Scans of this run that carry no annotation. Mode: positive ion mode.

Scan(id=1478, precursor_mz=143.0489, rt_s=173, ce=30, mz_array=np.array([60.9873,78.9977,79.0185,84.9604,97.0082,102.0135,120.0239,129.0388]), intensity_array=np.array([42,19,2,22,8,33,100,5]))

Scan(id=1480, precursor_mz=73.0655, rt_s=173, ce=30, mz_array=np.array([53.0031,55.0550,55.6018,58.0423,62.2627,62.5122,62.5708,66.5213,73.0656]), intensity_array=np.array([5,4,2,4,3,3,2,2,100]))

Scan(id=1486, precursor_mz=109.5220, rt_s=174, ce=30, mz_array=np.array([71.9411,72.9379,74.9984,77.9995,86.0071,87.0047,96.0100]), intensity_array=np.array([2,6,4,28,4,100,4]))

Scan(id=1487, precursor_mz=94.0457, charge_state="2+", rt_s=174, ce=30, mz_array=np.array([58.9986,59.5220,62.0246,71.0299,71.5303,72.0286,80.0351,82.0145,82.5379,100.0248]), intensity_array=np.array([2,8,13,100,15,5,10,7,2,4]))

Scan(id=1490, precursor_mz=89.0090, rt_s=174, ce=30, mz_array=np.array([72.0452,72.9379,87.0046]), intensity_array=np.array([100,3,4]))

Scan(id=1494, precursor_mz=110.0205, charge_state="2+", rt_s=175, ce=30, mz_array=np.array([72.9378,77.5010,77.9995,86.5062,87.0047,87.5062,96.0098,112.9672,113.9641,131.9744]), intensity_array=np.array([5,3,23,10,100,5,4,9,77,17]))

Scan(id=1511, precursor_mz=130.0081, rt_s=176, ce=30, mz_array=np.array([71.9411,77.9995,78.9978,87.0048,88.0765,89.9405,96.0099,97.0082,112.9673,113.9642]), intensity_array=np.array([7,24,12,100,9,7,5,10,10,51]))

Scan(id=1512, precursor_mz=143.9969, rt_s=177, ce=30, mz_array=np.array([60.9873,78.9977,84.9604,97.0080,102.0135,103.9561,120.0239,121.0273,121.9667,122.0196]), intensity_array=np.array([33,14,100,7,21,5,57,6,5,7]))

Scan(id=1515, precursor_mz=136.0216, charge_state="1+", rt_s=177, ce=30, mz_array=np.array([109.0113,136.0217]), intensity_array=np.array([2,100]))

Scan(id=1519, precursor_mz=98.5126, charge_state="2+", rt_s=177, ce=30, mz_array=np.array([56.9657,72.9380,77.9995,81.0706,86.5064,87.0048,108.9590,112.9673,113.9641,131.9745]), intensity_array=np.array([14,22,17,17,7,83,7,12,100,18]))

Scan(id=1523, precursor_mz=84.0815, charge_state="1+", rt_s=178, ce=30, mz_array=np.array([53.0031,56.9655,71.9525,72.0285]), intensity_array=np.array([44,64,79,100]))

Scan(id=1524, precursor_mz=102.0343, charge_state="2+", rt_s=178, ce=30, mz_array=np.array([56.9657,58.0660,58.5055,60.9874,67.5107,70.0134,74.0972,78.9978,79.0186,88.0239]), intensity_array=np.array([100,11,13,24,18,19,33,10,46,12]))

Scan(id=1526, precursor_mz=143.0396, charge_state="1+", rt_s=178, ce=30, mz_array=np.array([60.9874,70.0135,78.9978,79.0188,84.9605,97.0083,102.0136,120.0240]), intensity_array=np.array([56,2,16,6,23,5,62,100]))

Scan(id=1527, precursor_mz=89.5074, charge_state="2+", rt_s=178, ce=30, mz_array=np.array([56.9657,72.0452,72.0816,72.9380,73.0485,87.0048,113.9642]), intensity_array=np.array([3,100,3,3,5,4,8]))

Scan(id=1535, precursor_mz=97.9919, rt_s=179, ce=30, mz_array=np.array([56.9657,71.9412,72.9379,74.9984,77.9996,86.0072,87.0048,96.0099]), intensity_array=np.array([23,6,20,9,18,5,100,4]))

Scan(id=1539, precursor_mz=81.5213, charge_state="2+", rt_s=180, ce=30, mz_array=np.array([53.0395,56.9657,63.0073,65.9944,71.0300,79.0550,97.2369,98.8030,138.7529,154.9342]), intensity_array=np.array([6,67,30,100,20,71,5,5,5,5]))

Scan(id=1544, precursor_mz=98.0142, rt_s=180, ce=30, mz_array=np.array([56.9432,56.9657,65.9932,71.9412,72.9379,74.9984,77.9996,86.0071,87.0047,96.0102]), intensity_array=np.array([2,20,2,6,22,9,22,2,100,4]))

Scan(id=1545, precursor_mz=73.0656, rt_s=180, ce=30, mz_array=np.array([53.0032,54.7291,55.0551,55.8646,56.4036,65.1204,71.0300,73.0656]), intensity_array=np.array([4,3,12,2,2,2,2,100]))

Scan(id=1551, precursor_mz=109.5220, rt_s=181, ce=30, mz_array=np.array([72.9379,74.9983,77.9995,86.0074,87.0047,96.0099]), intensity_array=np.array([5,2,23,4,100,3]))

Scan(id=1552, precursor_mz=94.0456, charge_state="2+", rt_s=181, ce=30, mz_array=np.array([50.5167,59.5219,62.0246,71.0299,71.5304,72.0286,80.0350,82.0144,82.5379,100.0248]), intensity_array=np.array([2,9,13,100,13,5,10,6,3,3]))

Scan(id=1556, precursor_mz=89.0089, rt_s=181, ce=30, mz_array=np.array([72.0452,72.9379,87.0047]), intensity_array=np.array([100,3,3]))

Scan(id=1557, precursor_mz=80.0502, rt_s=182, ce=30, mz_array=np.array([53.0394,61.0115,62.0108,62.0147,62.0192,63.9986,64.9979,65.0018,65.9944,80.0502]), intensity_array=np.array([2,7,1,1,2,24,2,2,2,100]))

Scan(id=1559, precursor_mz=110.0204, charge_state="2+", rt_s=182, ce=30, mz_array=np.array([72.9379,74.9983,77.9995,86.5062,87.0047,87.5062,96.0099,112.9672,113.9641,131.9745]), intensity_array=np.array([6,3,22,11,100,5,5,10,79,16]))

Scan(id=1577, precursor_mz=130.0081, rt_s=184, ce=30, mz_array=np.array([72.9378,77.9995,78.9978,86.0072,87.0047,88.0764,89.9405,97.0082,112.9673,113.9641]), intensity_array=np.array([6,24,8,6,100,9,7,10,15,49]))

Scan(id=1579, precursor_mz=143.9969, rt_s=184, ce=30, mz_array=np.array([60.9873,78.9978,84.9603,97.0083,102.0135,103.9561,120.0238,121.0272,121.9666,122.0193]), intensity_array=np.array([30,13,100,6,19,5,55,5,6,5]))

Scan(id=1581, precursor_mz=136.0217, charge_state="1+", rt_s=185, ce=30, mz_array=np.array([109.0111,136.0218]), intensity_array=np.array([2,100]))

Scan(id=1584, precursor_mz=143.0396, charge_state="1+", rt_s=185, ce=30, mz_array=np.array([60.9874,78.9978,84.9604,97.0082,102.0136,120.0240]), intensity_array=np.array([63,20,28,6,59,100]))

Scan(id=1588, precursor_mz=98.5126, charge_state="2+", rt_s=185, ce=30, mz_array=np.array([56.9657,72.9379,74.9984,77.9994,81.0706,86.5064,87.0047,112.9672,113.9641,131.9746]), intensity_array=np.array([18,20,7,18,16,10,75,10,100,15]))

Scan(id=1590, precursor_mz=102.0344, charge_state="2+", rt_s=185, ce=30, mz_array=np.array([56.9657,58.0660,58.5055,60.9873,67.5106,70.0134,74.0972,78.9978,79.0186,88.0238]), intensity_array=np.array([100,9,12,23,15,21,30,13,47,13]))

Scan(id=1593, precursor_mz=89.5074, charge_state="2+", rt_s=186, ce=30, mz_array=np.array([56.9657,72.0452,72.0816,72.9380,73.0485,87.0048,113.9641]), intensity_array=np.array([5,100,4,4,3,4,11]))

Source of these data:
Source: Homo sapiens
Instrument: Thermo Q Exactive Orbitrap
Method: positive mode, reversed phase
Time: 24 h
Material: cultured cells
Strain: 5637 bladder cancer cell line
Sample: sample source: 5637 cells; chromatography: Reversed phase; Acquity UPLC HSS T3 (150 x 2.1mm,1.8um)
Project: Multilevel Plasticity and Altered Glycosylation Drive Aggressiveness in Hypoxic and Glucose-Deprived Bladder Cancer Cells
